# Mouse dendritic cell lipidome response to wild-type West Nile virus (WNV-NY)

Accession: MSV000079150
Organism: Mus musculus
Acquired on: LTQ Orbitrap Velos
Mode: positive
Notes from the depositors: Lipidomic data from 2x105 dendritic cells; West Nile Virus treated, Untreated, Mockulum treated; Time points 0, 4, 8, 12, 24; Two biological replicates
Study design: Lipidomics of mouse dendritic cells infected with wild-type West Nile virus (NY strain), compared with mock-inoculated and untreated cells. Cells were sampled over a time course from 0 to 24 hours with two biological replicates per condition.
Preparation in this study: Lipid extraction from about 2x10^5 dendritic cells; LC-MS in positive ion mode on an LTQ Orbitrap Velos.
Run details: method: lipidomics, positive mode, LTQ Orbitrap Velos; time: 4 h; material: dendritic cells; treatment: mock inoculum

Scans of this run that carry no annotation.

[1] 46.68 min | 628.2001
223.1036:23 283.3427:16 341.3239:56 342.3270:47 344.1664:69 349.2775:10 355.2859:12 371.0902:53 434.2798:9 445.2489:17 518.3926:9 565.5869:14 582.5379:11 593.4082:18 609.5236:15 610.5112:50 611.4988:100 619.2038:24

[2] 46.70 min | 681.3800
323.2871:19 397.3161:31 425.3946:22 468.5160:6 491.3284:10 505.2305:6 511.4089:6 539.3802:6 616.3920:11 617.9982:7 621.2751:7 622.4497:100 628.4877:9 637.3687:7 646.3287:19 652.6618:8 663.4869:25 672.2392:7

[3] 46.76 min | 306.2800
111.0789:56 148.0278:37 175.1349:44 194.0990:36 216.2592:36 220.1327:72 232.2624:85 238.2827:55 246.2959:96 260.1271:29 261.1877:81 263.1221:34 264.0961:51 265.2564:47 278.1893:72 288.2941:100 289.1805:74 297.0324:48

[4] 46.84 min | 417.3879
147.1274:4 165.0579:6 210.9839:4 305.1192:11 331.1722:6 335.2856:3 361.1175:100 362.1570:4 372.3260:23 387.1799:14 399.2807:15 400.4485:4 401.4574:17

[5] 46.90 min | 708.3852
424.4840:3 596.4832:4 621.3321:100 623.6573:3 652.4229:5 663.5159:55 667.3619:34 690.6295:6

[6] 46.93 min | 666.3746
215.1444:3 223.0532:3 271.2076:7 279.1165:9 335.1796:11 433.1575:5 453.1266:6 509.1889:38 565.2520:16 621.3149:100

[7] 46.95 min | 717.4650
191.0529:7 410.1058:4 508.3188:3 531.6031:3 532.2363:7 588.3156:5 644.2672:32 698.5276:3 699.7474:15 700.4091:100

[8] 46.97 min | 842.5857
369.2605:24 559.4863:55 564.4724:46 639.7045:27 699.7744:31 766.1228:37 779.6309:35 782.5627:28 783.5154:37 784.7324:59 786.5410:76 797.8740:25 808.0186:41 810.9020:29 823.8745:47 824.7487:100 825.5200:31 826.9731:24

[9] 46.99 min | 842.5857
241.8255:31 430.3574:27 558.1394:40 578.5387:33 624.4377:27 628.1992:37 657.5398:71 720.5172:29 731.5018:22 767.2664:28 781.8209:47 782.5886:29 783.6143:26 786.6549:49 787.6736:45 806.3259:29 824.9224:100 838.5574:43

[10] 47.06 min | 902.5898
379.3649:26 482.5775:14 513.5792:30 554.3942:30 596.3762:18 603.6019:97 618.8397:16 619.8789:29 631.7172:29 668.1354:24 676.4673:25 763.5983:20 817.7891:17 834.0676:54 854.2761:100 862.3960:23 867.0688:18 885.9031:72

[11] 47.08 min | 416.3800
147.0659:3 165.0352:2 215.2581:3 229.0638:2 269.3127:3 279.2263:3 305.0465:5 311.3627:4 361.1393:29 371.2772:100 399.3300:6 400.3440:21

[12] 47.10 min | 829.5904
203.0629:5 219.1453:100 219.9016:5 431.9948:5 512.4948:3 545.1397:10 569.7272:5 585.2262:5 682.4431:5 683.6462:4 724.3087:7 738.7374:4 744.5951:5 756.5459:3 770.6812:10 784.5190:8 786.5031:5 812.6034:5

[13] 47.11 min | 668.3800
223.0532:16 224.0565:9 272.2115:6 279.1164:10 280.1198:14 281.1221:5 311.2964:5 336.1829:5 433.1577:7 434.1599:19 435.1622:16 454.1280:13 455.1321:12 510.1921:22 511.1943:37 567.2590:6 622.3170:12 623.3215:100

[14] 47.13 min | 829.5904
203.0765:8 219.0980:100 219.9222:3 461.8385:4 504.2970:4 560.3722:3 610.4666:4 635.4662:4 701.6063:6 712.1781:5 743.9910:4 770.5037:3 771.6554:6 773.4147:4 809.1954:4 810.9108:5 811.7777:10 813.4286:4

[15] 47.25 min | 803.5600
203.1736:4 204.2026:6 219.1281:62 220.1533:58 221.1491:15 413.2608:100 463.2304:3 505.4645:3 561.5916:6 600.3755:2 729.5457:4 730.4250:14 747.3889:3 785.6038:17 786.5229:38

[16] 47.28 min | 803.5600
204.0782:5 219.0811:40 220.1411:38 221.2010:12 325.3666:3 413.2296:100 505.2481:2 562.4534:3 730.5580:8 747.2485:3 785.5704:12 786.4813:31

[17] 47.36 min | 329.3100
98.9850:100 174.9935:17 176.9905:8 195.0376:10 268.2658:8

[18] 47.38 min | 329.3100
174.9912:16 177.0130:7 251.0606:53 253.0754:100 254.0210:5 255.0463:2 294.1344:2 311.2511:22 312.1710:7 329.3135:5

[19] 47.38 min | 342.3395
95.0860:78 96.0913:40 97.1021:48 109.1019:70 111.1190:37 118.8534:35 136.1743:31 171.1312:31 203.1673:35 223.0539:52 227.8487:33 268.9397:31 270.3152:75 286.2827:100 329.7555:32

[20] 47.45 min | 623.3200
147.1178:3 148.1213:2 189.1652:1 190.1686:1 239.0473:1 244.9992:2 295.1125:1 296.1158:1 321.0319:1 322.0338:1 377.0942:2 378.0961:2 379.1001:1 433.1573:10 434.1604:20 435.1630:11 566.2580:1 623.3218:100

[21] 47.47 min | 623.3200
271.2773:7 272.1929:10 273.2695:8 280.1134:6 335.2447:7 336.1970:12 337.2117:9 361.1779:7 377.1078:8 378.0837:7 417.1502:50 433.1949:44 434.1805:67 435.1805:21 510.2460:26 511.2325:41 566.3198:36 567.3062:100

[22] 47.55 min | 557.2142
183.1467:10 339.9999:10 538.6367:3 540.2168:100

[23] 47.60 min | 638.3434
341.9859:2 393.0900:8 394.0937:6 423.4470:2 525.1821:9 526.1874:26 572.0410:2 581.2460:13 582.2503:100

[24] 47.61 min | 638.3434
526.2469:3 581.2910:17 582.2783:99 583.1863:4 621.3235:100

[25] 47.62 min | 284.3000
100.1119:3 114.0354:3 128.1580:3 153.1555:2 154.1974:2 164.1072:2 169.1504:2 177.0585:2 182.1506:4 186.2236:8 214.2705:7 247.3013:5 249.2301:50 256.2885:7 266.1983:34 267.2512:100 268.1241:5

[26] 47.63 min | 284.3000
102.1313:7 116.0900:6 120.9778:5 124.0022:4 143.0926:4 158.1911:23 164.1694:8 170.1836:4 186.2048:6 192.1407:6 200.2160:16 213.2548:6 223.0948:4 247.2879:11 249.3008:50 256.3155:4 266.3298:34 267.2613:100

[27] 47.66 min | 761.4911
127.0483:2 184.0747:74 185.0788:7 219.1756:29 228.1612:2 314.0780:2 314.3077:48 315.3109:100 316.3166:3 363.2191:2 438.8012:2 508.0258:5 604.5703:2 637.0527:2 664.9800:2 704.5391:3

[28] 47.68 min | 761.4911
184.0967:3 203.1483:7 219.1190:100 314.3656:3 315.3892:4 520.1877:5 576.2650:5 631.4213:2 632.3287:9 688.4055:18 716.4139:3 744.3102:23

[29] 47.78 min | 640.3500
312.1933:7 388.2198:5 433.1825:10 434.2353:13 462.2094:4 527.2887:5 534.0912:9 543.9792:4 577.4692:6 582.1647:6 583.2778:23 584.2665:64 585.2404:4 595.2603:4 605.4373:7 622.3200:13 623.4248:100 631.2932:4

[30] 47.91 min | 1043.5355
320.3021:8 357.2126:5 601.1974:7 681.4889:5 713.3010:10 778.0198:7 781.5159:5 802.3918:49 807.0935:9 812.0298:8 834.5190:6 858.1580:100 858.8458:31 860.4292:7 914.4879:95 936.1556:6 980.9340:6 998.2159:10
